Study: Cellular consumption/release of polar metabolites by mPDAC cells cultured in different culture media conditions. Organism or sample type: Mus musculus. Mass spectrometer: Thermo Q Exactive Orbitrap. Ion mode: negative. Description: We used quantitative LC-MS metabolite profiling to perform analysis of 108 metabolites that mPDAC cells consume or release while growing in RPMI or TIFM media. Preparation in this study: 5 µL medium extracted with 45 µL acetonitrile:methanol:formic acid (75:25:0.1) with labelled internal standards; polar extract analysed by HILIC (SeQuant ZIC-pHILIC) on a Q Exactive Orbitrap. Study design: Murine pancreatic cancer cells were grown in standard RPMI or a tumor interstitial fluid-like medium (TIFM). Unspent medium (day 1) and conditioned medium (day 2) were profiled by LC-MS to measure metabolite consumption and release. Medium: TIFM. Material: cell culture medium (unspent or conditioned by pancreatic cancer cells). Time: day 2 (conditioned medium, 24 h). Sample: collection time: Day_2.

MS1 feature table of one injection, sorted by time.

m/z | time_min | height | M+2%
104.004 | 1.29 | 2.4e4 | -
423.933 | 1.31 | 2.7e4 | -
358.883 | 1.35 | 2.9e4 | -
76.971 | 1.37 | 1.2e5 | -
173.959 | 1.43 | 5.6e4 | -
115.004 | 1.43 | 3.4e4 | -
379.912 | 1.53 | 2.0e4 | -
123.057 | 1.53 | 2.0e4 | -
232.927 | 1.55 | 6.5e4 | -
411.093 | 1.57 | 5.4e4 | -
104.005 | 1.57 | 2.2e4 | -
159.484 | 1.61 | 3.1e4 | -
242.963 | 1.61 | 2.7e4 | -
337.901 | 1.61 | 2.1e4 | -
154.949 | 1.63 | 4.1e4 | -
94.985 | 1.63 | 3.2e4 | -
141.925 | 1.69 | 4.1e4 | -
115.922 | 1.69 | 2.7e4 | -
76.971 | 1.71 | 1.2e5 | -
178.967 | 1.71 | 3.1e4 | -
208.936 | 1.73 | 4.0e4 | -
423.918 | 1.73 | 2.4e4 | -
123.990 | 1.75 | 4.7e4 | -
140.920 | 1.75 | 2.5e4 | -
902.680 | 1.77 | 7.0e4 | -
890.745 | 1.81 | 1.6e5 | -
797.737 | 1.81 | 9.1e4 | -
811.709 | 1.81 | 8.9e4 | -
855.673 | 1.81 | 6.7e4 | -
807.678 | 1.81 | 6.7e4 | -
796.628 | 1.83 | 1.6e5 | -
904.696 | 1.83 | 1.3e5 | -
136.045 | 1.83 | 4.8e4 | -
239.062 | 1.85 | 2.3e5 | -
787.661 | 1.85 | 2.0e5 | -
95.981 | 1.87 | 2.6e5 | -
785.646 | 1.87 | 2.1e5 | -
553.737 | 1.87 | 2.0e5 | -
775.627 | 1.87 | 1.9e5 | -
797.638 | 1.87 | 1.8e5 | -
826.664 | 1.87 | 1.1e5 | -
316.183 | 1.87 | 9.5e4 | -
271.332 | 1.87 | 9.2e4 | -
232.033 | 1.87 | 7.2e4 | -
423.952 | 1.89 | 2.6e5 | -
881.679 | 1.89 | 2.2e5 | -
313.081 | 1.89 | 1.8e5 | -
768.667 | 1.89 | 1.4e5 | -
708.597 | 1.89 | 1.3e5 | -
350.359 | 1.89 | 1.3e5 | -
871.696 | 1.89 | 1.2e5 | -
385.319 | 1.89 | 1.2e5 | -
146.693 | 1.89 | 9.8e4 | -
712.586 | 1.91 | 2.4e5 | -
421.230 | 1.91 | 2.2e5 | -
662.402 | 1.91 | 2.2e5 | -
778.651 | 1.91 | 2.0e5 | -
755.663 | 1.91 | 1.8e5 | -
367.234 | 1.91 | 1.6e5 | -
294.403 | 1.91 | 1.6e5 | -
138.021 | 1.91 | 1.3e5 | -
188.427 | 1.91 | 1.3e5 | -
98.810 | 1.91 | 1.2e5 | -
74.211 | 1.91 | 9.5e4 | -
102.876 | 1.91 | 8.6e4 | -
192.224 | 1.91 | 8.5e4 | -
73.602 | 1.91 | 8.3e4 | -
84.870 | 1.91 | 7.8e4 | -
70.818 | 1.93 | 2.3e5 | -
457.230 | 1.93 | 2.2e5 | -
433.159 | 1.93 | 1.9e5 | -
210.349 | 1.93 | 1.9e5 | -
641.452 | 1.93 | 1.6e5 | -
224.244 | 1.93 | 1.4e5 | -
136.086 | 1.93 | 1.2e5 | -
353.203 | 1.93 | 1.2e5 | -
232.614 | 1.93 | 1.2e5 | -
152.924 | 1.93 | 1.1e5 | -
176.458 | 1.93 | 1.1e5 | -
155.718 | 1.93 | 1.1e5 | -
121.235 | 1.93 | 1.0e5 | -
158.589 | 1.93 | 9.7e4 | -
134.896 | 1.93 | 8.8e4 | -
93.007 | 1.93 | 8.8e4 | -
74.224 | 1.93 | 8.1e4 | -
193.580 | 1.93 | 7.6e4 | -
297.246 | 1.95 | 2.0e5 | -
197.029 | 1.95 | 1.6e5 | -
168.752 | 1.95 | 1.6e5 | -
119.313 | 1.95 | 1.5e5 | -
436.950 | 1.95 | 1.4e5 | -
221.007 | 1.95 | 1.4e5 | -
455.195 | 1.95 | 1.3e5 | -
192.244 | 1.95 | 1.3e5 | -
107.594 | 1.95 | 1.3e5 | -
216.296 | 1.95 | 1.3e5 | -
87.592 | 1.95 | 1.2e5 | -
264.923 | 1.95 | 1.1e5 | -
99.419 | 1.95 | 1.1e5 | -
97.521 | 1.95 | 1.1e5 | -
89.206 | 1.95 | 1.1e5 | -
119.946 | 1.95 | 1.1e5 | -
94.773 | 1.95 | 1.0e5 | -
108.137 | 1.95 | 9.6e4 | -
75.796 | 1.95 | 9.4e4 | -
82.637 | 1.95 | 9.3e4 | -
140.835 | 1.95 | 9.0e4 | -
86.409 | 1.95 | 8.9e4 | -
133.802 | 1.95 | 8.3e4 | -
103.899 | 1.95 | 8.2e4 | -
875.670 | 1.97 | 2.2e5 | -
239.142 | 1.97 | 2.1e5 | -
159.427 | 1.97 | 1.9e5 | -
327.236 | 1.97 | 1.9e5 | -
585.515 | 1.97 | 1.8e5 | -
878.689 | 1.97 | 1.7e5 | -
887.724 | 1.97 | 1.6e5 | -
350.364 | 1.97 | 1.5e5 | -
85.250 | 1.97 | 1.3e5 | -
85.196 | 1.97 | 1.3e5 | -
184.704 | 1.97 | 1.3e5 | -
165.602 | 1.97 | 1.2e5 | -
109.795 | 1.97 | 1.2e5 | -
97.990 | 1.97 | 1.2e5 | -
230.306 | 1.97 | 1.1e5 | -
74.235 | 1.97 | 1.1e5 | -
149.317 | 1.97 | 1.1e5 | -
269.273 | 1.97 | 1.1e5 | -
105.986 | 1.97 | 1.1e5 | -
121.884 | 1.97 | 1.0e5 | -
85.192 | 1.97 | 9.3e4 | -
72.690 | 1.97 | 8.7e4 | -
113.812 | 1.97 | 8.5e4 | -
413.201 | 1.99 | 2.2e5 | -
392.269 | 1.99 | 1.9e5 | -
859.703 | 1.99 | 1.8e5 | -
159.545 | 1.99 | 1.7e5 | -
700.444 | 1.99 | 1.7e5 | -
384.523 | 1.99 | 1.5e5 | -
256.744 | 1.99 | 1.4e5 | -
92.471 | 1.99 | 1.4e5 | -
523.383 | 1.99 | 1.4e5 | -
613.548 | 1.99 | 1.3e5 | -
271.321 | 1.99 | 1.3e5 | -
197.527 | 1.99 | 1.3e5 | -
162.539 | 1.99 | 1.2e5 | -
74.231 | 1.99 | 1.2e5 | -
88.765 | 1.99 | 1.2e5 | -
237.872 | 1.99 | 1.1e5 | -
179.924 | 1.99 | 1.1e5 | -
317.322 | 1.99 | 1.1e5 | -
167.029 | 1.99 | 1.1e5 | -
75.478 | 1.99 | 1.0e5 | -
133.056 | 1.99 | 1.0e5 | -
201.636 | 1.99 | 1.0e5 | -
98.789 | 1.99 | 1.0e5 | -
74.173 | 1.99 | 8.0e4 | -
74.195 | 1.99 | 7.9e4 | -
80.141 | 1.99 | 7.3e4 | -
74.209 | 1.99 | 6.8e4 | -
371.283 | 2.01 | 2.3e5 | -
824.647 | 2.01 | 2.0e5 | -
865.166 | 2.01 | 1.9e5 | -
668.107 | 2.01 | 1.8e5 | -
206.225 | 2.01 | 1.6e5 | -
301.902 | 2.01 | 1.6e5 | -
751.634 | 2.01 | 1.6e5 | -
523.372 | 2.01 | 1.5e5 | -
469.734 | 2.01 | 1.5e5 | -
144.137 | 2.01 | 1.4e5 | -
506.350 | 2.01 | 1.4e5 | -
355.269 | 2.01 | 1.3e5 | -
586.764 | 2.01 | 1.2e5 | -
104.413 | 2.01 | 1.2e5 | -
395.751 | 2.01 | 1.1e5 | -
74.219 | 2.01 | 1.1e5 | -
85.202 | 2.01 | 1.1e5 | -
128.692 | 2.01 | 1.1e5 | -
299.151 | 2.01 | 1.0e5 | -
287.176 | 2.01 | 1.0e5 | -
411.496 | 2.01 | 1.0e5 | -
81.553 | 2.01 | 9.8e4 | -
90.031 | 2.01 | 9.8e4 | -
74.531 | 2.01 | 9.5e4 | -
77.288 | 2.01 | 9.5e4 | -
141.648 | 2.01 | 9.2e4 | -
74.844 | 2.01 | 8.9e4 | -
115.003 | 2.01 | 8.8e4 | -
113.227 | 2.01 | 8.6e4 | -
74.241 | 2.01 | 7.8e4 | -
167.012 | 2.03 | 1.5e5 | -
401.312 | 2.03 | 1.2e5 | -
254.238 | 2.03 | 1.2e5 | -
279.235 | 2.03 | 1.1e5 | -
245.158 | 2.03 | 1.1e5 | -
188.418 | 2.03 | 1.1e5 | -
71.795 | 2.03 | 9.2e4 | -
143.302 | 2.03 | 9.2e4 | -
146.692 | 2.03 | 9.1e4 | -
79.106 | 2.03 | 9.0e4 | -
